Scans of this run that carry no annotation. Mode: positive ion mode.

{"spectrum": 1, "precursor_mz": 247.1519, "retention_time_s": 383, "peaks": [[124.0608, 100], [148.0647, 25], [107.0313, 13], [165.0914, 8], [125.0650, 5]]}

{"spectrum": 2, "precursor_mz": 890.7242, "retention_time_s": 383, "peaks": [[210.1310, 100], [211.1344, 15], [312.1693, 12], [313.1753, 3]]}

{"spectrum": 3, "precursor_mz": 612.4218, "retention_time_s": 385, "peaks": [[312.1698, 100], [185.0615, 49], [157.0628, 34], [156.1170, 27], [210.1305, 26], [313.1727, 25], [100.0829, 25], [84.9973, 16], [284.1712, 15], [311.2468, 9], [211.1324, 7], [285.0005, 6], [609.3262, 5], [123.0913, 5], [355.0599, 5], [372.0974, 5], [267.1951, 5], [175.1273, 5], [124.0593, 4], [201.1482, 4]]}

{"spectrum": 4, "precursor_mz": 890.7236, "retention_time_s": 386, "peaks": [[210.1312, 100], [211.1343, 13], [312.1691, 11], [313.1722, 3], [594.4153, 2]]}

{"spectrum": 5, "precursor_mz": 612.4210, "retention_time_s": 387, "peaks": [[312.1704, 100], [185.0619, 56], [100.0839, 36], [157.0634, 33], [210.1306, 28], [84.9973, 28], [156.1166, 20], [313.1723, 20], [311.2497, 19], [284.1720, 10], [186.0662, 9], [225.0407, 6], [165.1073, 6], [299.0496, 6], [175.0901, 5], [223.0457, 5], [356.0612, 5], [123.0891, 4], [267.1958, 4], [101.0865, 4], [371.1572, 4], [297.0767, 4]]}

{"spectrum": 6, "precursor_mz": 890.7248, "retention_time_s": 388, "peaks": [[210.1312, 100], [211.1344, 14], [312.1696, 11], [185.0616, 2], [385.2612, 2]]}

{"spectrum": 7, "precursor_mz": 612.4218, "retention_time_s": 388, "peaks": [[312.1700, 100], [185.0609, 43], [100.0834, 32], [84.9972, 27], [157.0641, 22], [156.1171, 21], [210.1309, 18], [313.1722, 17], [284.1749, 15], [311.2472, 13], [103.0088, 8], [285.2113, 7], [186.0649, 7], [312.2527, 6], [223.0460, 6], [159.0946, 5], [299.0540, 5], [356.0645, 5], [359.2471, 5], [355.0552, 5], [201.1465, 5], [267.1937, 5]]}

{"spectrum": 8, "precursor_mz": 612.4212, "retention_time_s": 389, "peaks": [[312.1698, 100], [185.0605, 31], [157.0636, 28], [156.1164, 27], [100.0826, 26], [210.1307, 25], [84.9967, 22], [313.1725, 20], [311.2485, 11], [121.0758, 10], [355.0597, 9], [284.1726, 9], [223.0480, 8], [285.2133, 5], [123.0912, 5], [356.0624, 5], [145.0770, 5], [285.1752, 4], [299.0487, 4], [609.3458, 4], [186.0656, 4], [183.1006, 3]]}

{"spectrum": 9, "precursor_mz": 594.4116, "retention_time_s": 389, "peaks": [[210.1319, 100], [211.1349, 16], [299.0462, 13], [284.9962, 8], [355.0580, 8], [281.0383, 7], [240.1425, 5], [225.0263, 5], [239.0783, 3], [224.1476, 3], [100.0819, 3], [156.1183, 3], [166.0639, 2], [212.1370, 2], [223.0463, 2], [109.0715, 2], [184.8706, 2], [286.9905, 2]]}

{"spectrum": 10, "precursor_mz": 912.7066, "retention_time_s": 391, "peaks": [[912.7058, 100], [210.1314, 20], [262.1280, 8], [616.3943, 5], [362.1852, 3], [658.5023, 3], [617.3976, 3], [489.2912, 2], [785.6064, 2], [211.1360, 2], [352.1650, 1], [479.2728, 1], [263.1280, 1], [558.4415, 1], [786.6069, 1], [490.3018, 1], [474.2887, 1], [225.0568, 1], [910.6122, 1], [659.5168, 1], [363.1939, 1], [618.3919, 1]]}

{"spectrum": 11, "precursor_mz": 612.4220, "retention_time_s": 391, "peaks": [[312.1685, 100], [185.0607, 43], [157.0634, 35], [84.9970, 30], [156.1157, 29], [100.0830, 28], [210.1318, 21], [313.1735, 17], [284.1740, 15], [311.2457, 11], [355.0621, 10], [299.0498, 9], [157.1200, 6], [186.0655, 5], [225.0287, 5], [211.1335, 4], [356.0646, 3], [101.0875, 3], [285.2080, 3], [223.0466, 3], [109.0736, 3], [267.1971, 3]]}

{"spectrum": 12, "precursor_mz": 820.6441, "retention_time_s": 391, "peaks": [[520.3970, 100], [293.2355, 48], [521.4009, 39], [100.0830, 32], [365.2964, 27], [291.2202, 24], [275.2243, 21], [156.1160, 18], [518.3832, 17], [294.2406, 12], [265.2382, 11], [292.2232, 11], [257.2111, 8], [522.4011, 7], [311.2481, 6], [519.3859, 6], [247.2295, 6], [366.2965, 5], [391.2767, 5], [276.2254, 4], [492.4005, 4], [210.1340, 4]]}

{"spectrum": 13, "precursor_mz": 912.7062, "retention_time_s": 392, "peaks": [[912.7053, 100], [210.1312, 11], [262.1278, 7], [616.3945, 5], [362.1862, 4], [489.2916, 3], [658.5046, 2], [785.6052, 2], [617.3986, 2], [659.5040, 1], [211.1358, 1], [474.2884, 1], [479.2598, 1], [786.6117, 1], [352.1691, 1], [225.0564, 1], [490.2892, 1], [363.1869, 1], [558.4483, 1], [757.5810, 1], [263.1270, 1], [156.1137, 1]]}

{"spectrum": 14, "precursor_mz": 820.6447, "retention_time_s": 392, "peaks": [[520.3962, 100], [293.2351, 52], [291.2199, 50], [100.0831, 45], [521.4005, 40], [365.2974, 34], [518.3821, 31], [156.1167, 24], [275.2246, 20], [292.2228, 14], [265.2383, 10], [519.3784, 10], [294.2406, 9], [366.2992, 9], [522.4006, 9], [257.2101, 7], [391.2787, 7], [311.2461, 7], [119.0595, 6], [492.3988, 5], [276.2278, 5], [247.2272, 5]]}

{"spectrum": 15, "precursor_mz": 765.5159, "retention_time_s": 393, "peaks": [[765.5151, 100], [495.2894, 55], [496.2938, 16], [509.3079, 5], [210.1339, 3], [243.0718, 3], [311.2501, 3], [761.7703, 3], [619.2923, 3], [325.2620, 3], [473.3057, 2]]}

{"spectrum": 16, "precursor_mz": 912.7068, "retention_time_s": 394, "peaks": [[912.7065, 100], [210.1313, 11], [262.1293, 8], [616.3969, 6], [489.2922, 4], [362.1869, 4], [617.3969, 2], [658.5025, 2], [785.6021, 2], [479.2716, 2], [211.1356, 1], [352.1659, 1], [558.4505, 1], [632.3867, 1], [490.2896, 1], [786.6024, 1], [659.5060, 1], [757.5795, 1], [225.0544, 1], [156.1176, 1], [559.4562, 1], [363.1917, 1]]}

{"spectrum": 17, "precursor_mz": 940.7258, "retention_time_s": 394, "peaks": [[312.1694, 100], [227.1355, 41], [313.1729, 16], [100.0832, 14], [210.1312, 14], [185.0603, 11], [640.4778, 11], [226.1264, 10], [156.1152, 9], [228.1392, 9], [315.1561, 7], [283.1643, 6], [328.1657, 5], [622.4692, 5], [641.4783, 5], [227.0996, 5], [157.0636, 5], [211.1344, 4], [284.1711, 4], [301.2350, 3], [84.9967, 3], [198.1292, 3]]}

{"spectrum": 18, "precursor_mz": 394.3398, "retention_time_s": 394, "peaks": [[394.3397, 100], [134.0710, 12], [322.2426, 4], [323.2506, 2], [135.0764, 1], [392.2750, 1], [355.2468, 1], [251.1566, 1]]}

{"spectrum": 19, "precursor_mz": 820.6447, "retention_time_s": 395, "peaks": [[520.3956, 100], [291.2216, 55], [293.2346, 44], [521.3995, 40], [100.0827, 34], [365.2982, 24], [156.1161, 22], [518.3834, 21], [275.2226, 16], [292.2242, 11], [522.3998, 9], [265.2399, 9], [391.2789, 9], [519.3895, 8], [311.2478, 8], [765.5148, 7], [492.3997, 7], [366.3006, 7], [257.2137, 7], [294.2387, 6], [276.2249, 6], [247.2268, 5]]}

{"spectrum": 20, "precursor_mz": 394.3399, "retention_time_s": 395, "peaks": [[394.3404, 100], [134.0714, 14], [322.2424, 5], [323.2506, 4], [135.0751, 1], [324.2566, 1]]}

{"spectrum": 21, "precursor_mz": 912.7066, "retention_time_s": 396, "peaks": [[912.7059, 100], [616.3907, 6], [262.1285, 6], [362.1874, 3], [489.2908, 3], [210.1318, 2], [617.3936, 2], [632.3884, 2], [658.5055, 2], [785.6069, 2], [558.4503, 1], [490.2912, 1], [479.2632, 1], [353.1702, 1], [225.0574, 1], [263.1315, 1], [352.1694, 1], [659.5059, 1], [633.3895, 1], [377.2327, 1], [474.2910, 1], [618.3958, 1]]}

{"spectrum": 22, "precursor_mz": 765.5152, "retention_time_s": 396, "peaks": [[765.5128, 100], [495.2903, 65], [496.2919, 17], [509.3071, 7], [311.2480, 5], [312.2478, 5], [210.1314, 4], [763.3860, 2], [127.0139, 2], [497.2957, 2], [559.2683, 2], [156.1158, 2], [510.3048, 2], [96.9995, 2], [325.2538, 2], [560.2660, 2], [619.2985, 2], [135.0922, 1], [498.2897, 1], [512.2883, 1]]}

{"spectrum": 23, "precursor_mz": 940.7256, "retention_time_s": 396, "peaks": [[312.1699, 100], [227.1351, 43], [313.1739, 19], [226.1272, 13], [210.1308, 12], [100.0830, 11], [185.0618, 10], [640.4776, 9], [228.1398, 8], [328.1660, 8], [284.1728, 7], [283.1667, 7], [156.1159, 7], [641.4872, 6], [227.1008, 5], [198.1292, 5], [330.1841, 5], [211.1373, 4], [315.1556, 4], [157.0641, 4], [314.1764, 4], [622.4696, 3]]}

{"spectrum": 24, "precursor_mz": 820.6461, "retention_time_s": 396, "peaks": [[520.3977, 100], [291.2195, 87], [293.2357, 83], [521.4015, 43], [518.3822, 35], [156.1161, 21], [519.3832, 19], [292.2231, 17], [294.2376, 15], [391.2771, 15], [100.0831, 14], [365.2983, 12], [275.2249, 11], [257.2146, 11], [210.1305, 11], [265.2387, 10], [753.5209, 9], [393.2929, 9], [522.4044, 8], [233.2080, 8], [754.5181, 8], [311.2495, 7]]}

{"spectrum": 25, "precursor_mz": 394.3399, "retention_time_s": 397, "peaks": [[394.3394, 100], [134.0717, 15], [322.2435, 5], [323.2480, 4], [135.0748, 1], [324.2522, 1], [355.2429, 1]]}

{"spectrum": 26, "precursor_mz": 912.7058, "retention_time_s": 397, "peaks": [[912.7070, 100], [262.1290, 8], [489.2879, 4], [616.3946, 4], [210.1306, 4], [632.3895, 3], [617.3917, 2], [658.5004, 2], [362.1866, 2], [263.1328, 2], [352.1662, 1], [757.5725, 1], [479.2701, 1], [558.4440, 1], [785.6063, 1], [659.5073, 1], [630.4659, 1], [786.6106, 1], [363.1843, 1], [353.1605, 1], [490.2924, 1], [618.4004, 1]]}

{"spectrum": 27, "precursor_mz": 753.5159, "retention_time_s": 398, "peaks": [[753.5141, 100], [495.2914, 53], [496.2935, 19], [311.2472, 8], [497.3017, 7], [751.5287, 5], [750.5197, 4], [498.3109, 3], [312.2491, 2], [213.2018, 2], [237.2046, 2], [145.0305, 1], [185.0206, 1], [315.2444, 1], [749.5171, 1], [127.0154, 1]]}

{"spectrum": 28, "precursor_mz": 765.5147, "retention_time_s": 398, "peaks": [[765.5159, 100], [495.2890, 57], [496.2902, 12], [509.3029, 6], [210.1316, 6], [311.2523, 4], [211.1358, 4], [184.8707, 4], [510.3253, 4], [84.9967, 4], [497.2923, 3], [762.7838, 3], [619.2852, 3]]}

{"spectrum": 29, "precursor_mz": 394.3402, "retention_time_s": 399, "peaks": [[394.3398, 100], [134.0715, 15], [322.2430, 5], [323.2493, 4], [135.0747, 2], [324.2537, 1]]}

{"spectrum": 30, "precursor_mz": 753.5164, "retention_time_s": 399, "peaks": [[753.5139, 100], [495.2907, 51], [496.2946, 16], [497.3047, 10], [311.2515, 7], [750.5221, 5], [751.5381, 4], [498.3073, 4], [313.2557, 2], [243.0664, 2], [284.8033, 1], [312.2496, 1], [149.1112, 1], [749.5163, 1], [474.3162, 1], [499.2900, 1], [145.0247, 1], [475.3281, 1]]}

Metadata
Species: Moorena bouillonii
Acquired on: impact HD
Study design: Crude extracts of field-collected -cultured Moorena bouillonii and related Lyngbya cyanobacteria from many tropical sites were profiled by LC-MS/MS for molecular networking. Samples include QC and analysis blanks; sites include shrimp-associated and non-associated collections.
Material: cyanobacterial biomass
Latitude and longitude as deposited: 5.88 N, 162.10 W
Setting: Palmyra Atoll
Extract: dichloromethane-methanol (2:1)
Shrimp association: shrimp
Title: Moorena bouillonii extracts
Tags: Cyanobacterium, Moorena bouillonii
Accession: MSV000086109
